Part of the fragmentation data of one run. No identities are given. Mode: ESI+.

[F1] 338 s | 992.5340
mz = 990.5614 576.2999 377.3141 607.2376 507.3105 306.1011 964.4899 395.3372 699.3493 293.2223 445.0999 375.2809 371.1759 576.3193 171.1427 327.2615 585.1770 739.3572 363.1174 393.3059 261.2341 469.7029
Height = 100 35 23 20 20 19 19 19 18 16 16 16 15 13 12 12 12 12 12 11 11 11

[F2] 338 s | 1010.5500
mz = 1010.5355 555.3304 483.2370 858.1713 436.0521 994.4740 589.2263 636.4364 253.1960 595.2291 393.3199 525.2746 902.1030 135.0471 599.4528 729.1729 621.6907 862.4299 587.1707 624.1778 342.0869 531.1404
Height = 100 45 44 32 31 30 30 29 28 28 27 27 27 26 26 25 25 25 25 24 23 21

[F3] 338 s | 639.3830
mz = 248.0908 423.3219 216.0610 198.0547 484.3675 249.0943 165.0899 424.3247 482.3659 483.3644 598.2971 190.0312 362.1211 599.3503 623.4409 434.3971 624.3986 485.3865 205.1210 621.3210 605.2482 364.1957
Height = 100 32 16 14 14 11 8 8 6 5 5 5 5 5 5 5 5 5 4 4 4 4

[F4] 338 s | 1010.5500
mz = 488.1541 587.1707 505.3633 600.2399 304.1206 588.1851 337.1813 500.4004 535.2628 433.6938 303.1440 559.5746 701.6643 884.4484 109.0970 340.1548 408.0905 421.1068 995.6518 693.4066 367.0795 468.2400
Height = 100 86 75 74 72 72 70 68 68 67 67 66 66 65 64 64 64 63 62 59 58 58

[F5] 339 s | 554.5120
mz = 340.3211 341.3238 184.1697 283.2625 123.1179 366.3359 537.4999 342.3267 284.2664
Height = 100 21 18 11 4 4 3 2 2

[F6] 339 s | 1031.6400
mz = 617.3115 638.1486 803.4430 665.3838 618.3173 971.5513 389.1788 804.4402 666.3954 636.1924 605.3651 972.5543 538.0928 639.1450
Height = 100 65 63 57 35 35 33 33 32 28 24 22 18 18

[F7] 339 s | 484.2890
mz = 439.3185 440.3206 421.3073 453.2977 422.3095 465.2921 468.3533 441.3262 446.2091 467.3270 163.0759 144.1008 466.2979 383.2096 423.3003 385.2021 439.3612 280.2671 359.1429 467.2754 443.2552 444.2308
Height = 100 33 26 10 9 8 6 6 5 5 5 5 4 4 4 4 4 4 4 4 3 3

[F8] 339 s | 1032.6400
mz = 617.3138 665.3863 803.4484 389.1728 971.5508 389.1878 605.3666 557.2789 636.1948 638.1485 803.4194 804.4427 638.1933 637.1914 575.2687 618.3103 538.0933 437.2484 972.5344 605.3428 463.2180 745.4431
Height = 100 60 56 54 53 40 37 35 32 32 28 25 23 23 22 21 17 16 15 15 13 13

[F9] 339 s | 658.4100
mz = 248.0919 249.0927 526.3518 393.3109 136.0617 640.3967 247.1496 268.1043 269.1911 527.3550 248.1497 641.3980 183.1163 373.2868 508.3474 394.3209 229.1617 249.1639 642.3817 206.0448 544.3666 625.3089
Height = 100 19 14 13 11 11 7 7 4 4 4 3 3 3 3 3 3 3 2 2 2 2

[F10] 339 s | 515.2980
mz = 424.2112 449.2112 477.2556 450.1973 352.1844 423.2317 484.2416 353.1682 382.2074 324.2857 474.2534 406.1967 497.2846
Height = 100 88 68 63 62 56 41 41 39 36 36 35 34

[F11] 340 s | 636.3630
mz = 636.3546 277.2126 482.3616 483.3616 422.3175 213.1030 532.2364 620.1758 198.0489 315.2371 295.2220 248.0923 324.2858 617.3487 520.2399 378.2098 401.1918 490.2068 620.3737 195.0867 419.2284 450.1558
Height = 100 50 41 34 33 19 19 18 16 15 15 14 14 13 13 13 13 13 13 12 11 11

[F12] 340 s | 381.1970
mz = 214.0375 343.2627 228.0532 216.0317 362.2358 341.1789 341.0150 202.0192 254.0684 268.0813 242.0683 230.0456 282.1024 270.0818 296.1179 200.0158 256.0612 334.1824 343.0176 200.0278 269.0909 363.2000
Height = 100 77 70 68 68 63 60 59 59 50 48 45 33 32 32 27 27 26 26 25 25 24

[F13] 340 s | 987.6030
mz = 594.1652 716.3822 422.2850 377.3263 812.3562 595.1512 987.6115 375.3004 575.2845 517.1461 573.2971 940.5798 594.1364 595.1901 929.5721 362.3011 519.2621 180.0684 318.1306 809.8268 866.4341 479.3161
Height = 100 85 83 81 78 77 72 70 67 67 67 65 64 63 59 59 57 55 53 53 53 52

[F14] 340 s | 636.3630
mz = 324.2912 482.3555 422.3164 277.2163 483.3614 451.1615 562.2990 213.1040 382.1953 593.1844 221.0905 621.4077 619.4751 380.2140 107.0842 450.1400 357.1268 413.2731 567.2234 411.2191 576.3033
Height = 100 70 61 41 40 40 37 37 36 35 32 29 27 27 24 23 23 23 23 22 22

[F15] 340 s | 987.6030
mz = 594.1527 575.2761 375.2906 576.1530 549.1718 234.1073 327.0857 576.2718 295.0948 660.3846 439.2750 334.1789 433.1314 771.3375 941.4648 593.1920 592.1932 548.2566 716.3976 391.2999 754.4099 396.3284
Height = 100 49 27 25 23 21 20 19 19 19 17 16 15 15 14 14 14 14 13 13 13 12

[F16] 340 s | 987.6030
mz = 594.1428 575.2763 577.2768 183.1094 133.0936 907.2268 465.2651 414.2174 287.0699 369.0935 575.1913 415.0984 579.2374 248.0887 481.2333 309.0483 311.2288 721.2617 547.1613 680.5878 536.1808 693.8425
Height = 100 94 55 49 49 47 42 42 41 41 40 39 37 36 36 36 34 33 32 32 31 31

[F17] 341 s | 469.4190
mz = 368.3522 369.3553 311.2940 328.3207 312.2978 329.3249 370.3584 412.3779
Height = 100 28 24 13 5 4 4 4

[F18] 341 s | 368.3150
mz = 311.2946 330.2967 329.1561 312.2990 341.1818 328.1555 330.1878 102.0897 329.2957 331.3008 330.1553 285.0994 331.1839 342.1851 327.1470 313.3043 326.9674 266.9952 339.1591 343.2386 331.1638 327.1685
Height = 100 88 29 20 20 13 12 9 9 8 7 5 4 4 4 3 3 2 2 2 2 2

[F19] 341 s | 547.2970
mz = 509.2883 416.3070 507.3133 507.2706 184.1687 509.3492 508.2768 505.2942 509.3264 413.2210 486.3503 530.2941 444.1082 508.3096 265.2491 508.1392 339.2921 531.3362 464.2184 274.1408 485.3603 514.2704
Height = 100 63 60 56 38 37 33 29 27 20 20 17 17 17 16 16 16 14 12 12 12 11

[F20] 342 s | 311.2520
mz = 268.9740 270.9744 269.9751 272.0865 268.9912 229.0004 274.1263 270.0590 271.0811 273.2256 252.9467 271.0496 287.0031 270.0790 268.0894 229.0294 93.0710 274.0833 293.1818 231.0399 223.1164 269.0109
Height = 100 88 87 80 53 49 49 37 36 35 34 34 34 34 33 31 29 29 28 28 28 28

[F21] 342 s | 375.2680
mz = 249.1641 251.1782 250.1701 333.1511 223.1468 209.1307 252.1853 235.1466 157.1013 293.2272 356.0691 357.0692 211.1484 277.1945 335.1625 334.1617 291.2122 305.2234 195.1162 197.1315 221.1331 267.9980
Height = 100 79 47 26 23 18 16 16 15 15 14 13 12 11 10 10 10 8 7 7 7 7

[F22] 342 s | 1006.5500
mz = 568.1808 377.3198 286.1070 395.3308 331.0800 594.1629 569.1751 375.3033 576.1448 612.1723 396.3310 243.1024 344.1483 550.1677 378.3235 311.2350 595.1599 251.1801 300.1585 362.1586 394.3222 551.1682
Height = 100 74 50 47 47 43 38 30 21 21 20 19 19 18 17 17 16 15 12 12 12 12

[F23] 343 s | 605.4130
mz = 573.3015 575.3077 558.2787 556.2662 574.3019 573.2698 230.1191 524.2207 576.3289 576.3014 299.1460 557.2682 505.2303 589.3222 590.2958 567.2592 526.2134 477.2666 525.2238 591.1481 588.3480 587.3730
Height = 100 98 67 50 42 41 33 32 28 27 26 25 23 23 20 18 15 13 13 12 12 12

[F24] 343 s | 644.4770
mz = 89.0610 459.2788 133.0882 345.2513 177.1118 563.2212 460.2879 408.3346 415.2517 477.2200 265.1609 371.2293 563.1155 371.2136 196.1297 603.2789 310.1358 346.2588 458.2178 626.3540 351.2094 627.3316
Height = 100 94 71 40 35 23 21 17 15 15 12 12 11 10 10 10 9 9 9 9 9 9

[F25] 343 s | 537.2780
mz = 497.3226 498.3279 499.2352 166.0856 182.1551 423.2269 497.2817 95.0481 499.3217 276.1615 425.2440 137.0613 424.2249 278.1636 495.2919 440.2520 498.2892 498.2373 519.2748 340.3210 262.1418 180.0983
Height = 100 35 22 20 13 10 9 9 7 7 5 5 5 5 5 4 4 4 4 4 4 4

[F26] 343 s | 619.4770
mz = 619.4825 538.2358 243.1089 394.3238 577.2632 268.1820 539.2422 581.3025 579.2904 578.2635 527.4753 587.2705 538.2068 169.0957 589.3249 314.2625 601.3601 313.2708 449.2032 580.2694 554.2590 575.2817
Height = 100 12 8 5 5 5 4 4 3 3 3 3 3 3 3 3 2 2 2 2 2 2

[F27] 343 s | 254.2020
mz = 197.1307 219.2109 237.2184 239.1520 237.1592 157.1006 155.0833 173.1045 211.1501 211.1049 213.0369 212.9840 214.0201 172.9893 227.1760 173.1377 214.1062 175.1789 83.0858 199.1438 239.1044 212.9682
Height = 100 72 69 67 55 50 48 46 45 42 39 39 36 35 35 32 31 31 30 30 30 30

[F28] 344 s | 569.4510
mz = 368.3561 369.3563 311.2945 123.1174 370.3581 394.3680 312.2980 328.3210
Height = 100 44 18 7 6 5 4 4

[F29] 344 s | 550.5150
mz = 180.0880 170.1526 510.2460 509.2769 520.3430 440.2402 400.2137 509.3128 536.3098 358.3131 533.4958 509.2485 364.3717 509.2169 276.1580 439.2538 534.2829 510.3403 508.2086 275.1097 533.2973 428.2503
Height = 100 76 25 24 20 19 16 15 14 14 14 13 13 12 12 11 11 11 10 10 10 10

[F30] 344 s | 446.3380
mz = 407.2207 378.2434 319.1661 432.3459 409.3141 343.0172 427.3203 399.3242 429.2941 408.2393 341.0213 404.1893 405.1974 427.3425 312.1558 413.2857 366.1916 297.0711 272.1288 314.1451 432.1010 433.7210
Height = 100 49 46 44 40 35 35 34 34 34 33 32 30 29 29 28 28 26 26 25 24 23

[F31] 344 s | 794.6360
mz = 498.3803 499.3788 480.3709 236.1486 496.3550 481.3738 335.1481 394.3183 248.0930 457.7397 251.1771 777.5200 521.3709 761.4326 340.3232 776.4739 389.0039 417.0989 393.3158 491.1597 500.3700 686.0549
Height = 100 32 23 14 8 8 6 5 4 4 4 4 3 3 3 3 3 3 3 3 3 3

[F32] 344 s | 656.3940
mz = 248.0915 249.0954 656.3884 409.3120 393.3181 640.3983
Height = 100 16 14 3 2 2

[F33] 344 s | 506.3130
mz = 467.3136 468.3167 136.0616 465.2992 506.3201 449.2940 464.3431 465.3274 313.2754 464.2961 400.9894 466.2963 371.2389
Height = 100 28 18 15 7 3 3 3 3 3 3 2 2

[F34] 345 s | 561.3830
mz = 523.2968 544.3237 521.3074 182.1536 332.1808 532.3591 474.2491 522.2840 521.2731 184.0704 93.0690 340.1922 542.3467 513.3508 514.3557 420.1625 545.3342 358.1821 545.5051 281.1956 545.2842 279.1674
Height = 100 49 45 44 41 34 29 28 27 26 26 26 24 23 23 23 21 21 21 21 21 20

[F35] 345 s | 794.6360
mz = 498.3779 499.3787 480.3649 236.1503 496.3623 481.3692 500.3952 335.1476 184.0706 762.4409 469.1436 581.2058 727.2743 273.1951 414.2160 405.3058 571.2859 377.3199 353.1698 756.1129 372.2490 371.1771
Height = 100 37 30 13 8 7 5 4 3 3 3 3 3 3 2 2 2 2 2 2 2 2

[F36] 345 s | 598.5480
mz = 200.1648 382.3680 201.1676
Height = 100 15 11

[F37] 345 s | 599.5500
mz = 200.1649 382.3678 201.1676 182.1533
Height = 100 13 10 5

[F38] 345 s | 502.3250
mz = 502.3516 502.5438 502.7377 502.5853 502.4617
Height = 100 4 1 1 1

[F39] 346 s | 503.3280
mz = 362.1911
Height = 100

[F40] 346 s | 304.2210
mz = 266.9992 263.0744 261.1655 289.1873 236.0625 268.9793 265.0817 285.0074 197.1354 195.1177 223.1500 223.0431 221.1253 263.1765 225.1673 265.0107 209.0938 273.1674 172.9898 266.0274 265.0684 263.0519
Height = 100 9 9 8 8 8 7 6 6 5 5 5 5 5 4 4 4 4 4 4 4 4

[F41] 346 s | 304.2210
mz = 266.9984 265.0151 263.0737 224.1357 289.1908 236.0609 247.1475 235.1487 225.0537 159.1170 261.1669 183.1201 133.1023 263.1806 223.0397 266.0251 161.1357 209.1353 251.1468 236.1577 261.1443 221.1308
Height = 100 16 10 9 9 8 8 7 7 7 6 6 6 6 6 6 5 5 5 5 5 4

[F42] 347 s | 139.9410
mz = 98.9628 128.0601 115.0559 100.9573 116.0599 99.9682 99.0109 100.9640 97.9695 117.0718 101.0416 116.9734 129.0705
Height = 100 75 61 43 23 18 17 11 7 7 4 4 3

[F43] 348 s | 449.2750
mz = 409.1907 328.3202 311.2913 410.1972
Height = 100 41 25 24

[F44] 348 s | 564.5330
mz = 184.1699 477.3189 478.3224 375.3048 547.5187 394.3228 364.3575 376.3082 185.1721 395.3239
Height = 100 85 32 29 16 14 14 13 11 10

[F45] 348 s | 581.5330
mz = 182.1536 183.1553 382.3676 563.5128
Height = 100 12 11 10

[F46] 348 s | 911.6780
mz = 467.3157 468.3151 451.3397 377.3211 468.3480 452.3424 450.3072 909.6936 483.3124 140.0401 879.3956 469.3212 450.2902 147.1205 880.4225 881.4077
Height = 100 34 14 4 4 4 4 3 3 3 3 2 2 2 2 2

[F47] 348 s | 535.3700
mz = 497.3225 170.1555
Height = 100 66

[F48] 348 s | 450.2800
mz = 328.3202 311.2940 409.1896 410.1969 329.3238 312.2956 411.2003 431.2862 421.2801 409.3086 329.1784 408.1914 370.9884 412.1847 420.2406 412.2746 407.2633 265.1663 217.0853
Height = 100 88 75 27 22 17 11 10 6 6 6 5 4 4 4 3 3 3 3

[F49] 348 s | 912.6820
mz = 467.3292 451.3373 468.3298 766.3002 452.3382 483.3058 699.3231 400.3149 879.4270 279.1336 879.3678 469.3525 490.3361 491.1870 563.2759 336.0869 452.3575 377.3204 852.2630 406.2957 378.3203 484.3105
Height = 100 43 33 10 9 8 8 8 7 7 6 6 6 6 5 5 5 5 5 5 5 5

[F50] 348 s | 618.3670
mz = 574.3800 575.3841 618.3648 224.0916 515.3035 576.3932 601.3371 263.2411 517.2533 578.2820 534.2576 576.3714 602.3854 168.1542 545.2537 520.0855 180.0898 603.3792 591.8196 527.4785 559.2824 546.5011
Height = 100 36 29 21 11 10 8 6 5 5 5 5 5 5 5 5 5 4 4 4 4 4

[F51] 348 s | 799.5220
mz = 499.3855 500.3854 498.3745 481.3743 236.1522 109.1024 133.1006 151.1094 797.6372 123.1179 354.1430 237.1527 183.1402 351.2466 355.1396 485.2361 480.3696 169.1246 482.3739 659.6047 124.1222 151.1201
Height = 100 91 59 44 43 34 33 32 29 25 25 23 22 20 17 15 15 15 14 12 12 11

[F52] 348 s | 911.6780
mz = 467.3347 911.6891 451.3375 468.3463 450.3026 483.3065 894.5198 451.3043 466.3294 357.0516 485.1352 484.3097 381.2426 498.3703 377.3126 485.3057 449.2930 497.2622 201.0171 449.3177 357.0745 470.3372
Height = 100 32 28 25 21 19 16 14 14 13 13 13 12 12 11 11 11 11 11 10 10 9

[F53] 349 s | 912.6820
mz = 467.3351 468.3317 483.3036 451.3215 450.3163 912.6818 451.2926 498.3802 499.3687 451.3402 368.3484 485.7390 438.7550 377.3178 279.0818 313.1175 453.2902 505.1545 880.3987 852.4988 546.1570 484.3217
Height = 100 49 45 40 29 22 22 19 19 18 15 15 14 12 12 12 12 11 11 10 10 10

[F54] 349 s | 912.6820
mz = 467.3312 379.3365 451.3354 391.2990 171.1148 483.3091 449.3031 309.2596 425.3026 467.3073 145.1004 880.4220 449.2820 429.3481 894.4751 409.3199 255.1716 716.2338 376.3096 157.0985 268.1691 123.1179
Height = 100 83 55 43 42 40 34 32 29 28 28 27 21 20 18 18 18 17 17 16 16 16

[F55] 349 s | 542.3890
mz = 278.1595 260.1495 482.3842 279.1626 500.3939 236.1480 261.1530 144.1029 483.3850
Height = 100 43 13 12 9 7 6 5 4

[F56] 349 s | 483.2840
mz = 465.2991 423.2516 437.3017 466.3011 424.2509 309.2175 444.2481 163.0736 443.2445 443.2681 283.1687 438.3128 467.3096 445.2734 445.3450 325.2135 438.2929 423.2912 424.2870 441.3060 326.2170 451.2867
Height = 100 64 39 33 18 16 15 14 11 10 10 9 8 8 6 6 6 6 5 5 5 4

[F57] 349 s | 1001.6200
mz = 573.2892 887.4613 941.5423 575.3033 799.4470 801.4266 574.2889 943.5580 888.4662 800.4460 942.5452 803.4395 839.5151 802.4290
Height = 100 63 43 39 37 34 33 27 23 19 15 14 11 11

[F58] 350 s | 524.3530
mz = 483.3086 484.3117 184.0729 423.2504 485.3144 506.3624 437.3025 163.0733
Height = 100 30 8 6 5 4 4 2

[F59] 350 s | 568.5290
mz = 554.2523 368.3528 170.1535 555.2600 503.2204 461.2083 527.3297 444.1812 318.2966 369.3576 555.2311 156.1389 296.1284 311.2985
Height = 100 26 25 17 15 11 8 8 6 6 6 5 5 5

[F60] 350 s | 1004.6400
mz = 575.3034 1002.5636 943.5441 803.4224 576.3104 371.1749 371.1565 889.4570 551.3150 574.2896 803.4557 799.4585 573.2777 801.4276 888.4479 377.3109 123.1186 81.0732 379.3289 640.2930 365.2668 279.0060
Height = 100 91 34 24 23 15 13 13 13 12 11 10 10 10 9 9 8 7 7 7 7 6

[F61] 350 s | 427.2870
mz = 409.3070 301.1806 408.2981 408.2772 300.1665 165.0884 410.2953 408.2617 380.2969 391.3006 267.1722 285.1825 283.1697 339.2294 299.1629 175.1513 157.1022 410.3242 411.3186 191.1063 302.1839 342.2094
Height = 100 62 59 28 25 24 23 22 21 20 19 19 18 17 16 16 16 14 13 13 12 12

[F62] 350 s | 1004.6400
mz = 575.2974 803.4337 1002.5833 1002.5482 943.5568 575.3234 286.1104 313.2651 889.4547 361.2786 362.1569 639.3108 594.1520 180.0990 804.4223 573.2861 371.1587 532.2869 944.5498 804.4609 601.2898 574.2698
Height = 100 66 43 42 28 23 19 19 18 17 16 15 14 14 14 14 14 13 13 13 13 13

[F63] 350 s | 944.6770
mz = 483.3178 379.3348 484.3074 380.3392 133.1037 483.2965 136.0714 498.3817 295.2481 394.3313 253.1987 727.4019 303.1949 811.4445 270.1765 322.1259 145.1005 93.0674 463.2694 612.1901 913.5344 506.2830
Height = 100 66 48 42 37 32 27 26 22 22 21 21 21 19 18 18 17 17 16 16 16 15

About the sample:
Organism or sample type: Lecanicillium psalliotae
Acquired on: Xevo TQ MS
Sample: strain: H35; medium: oats
Dataset: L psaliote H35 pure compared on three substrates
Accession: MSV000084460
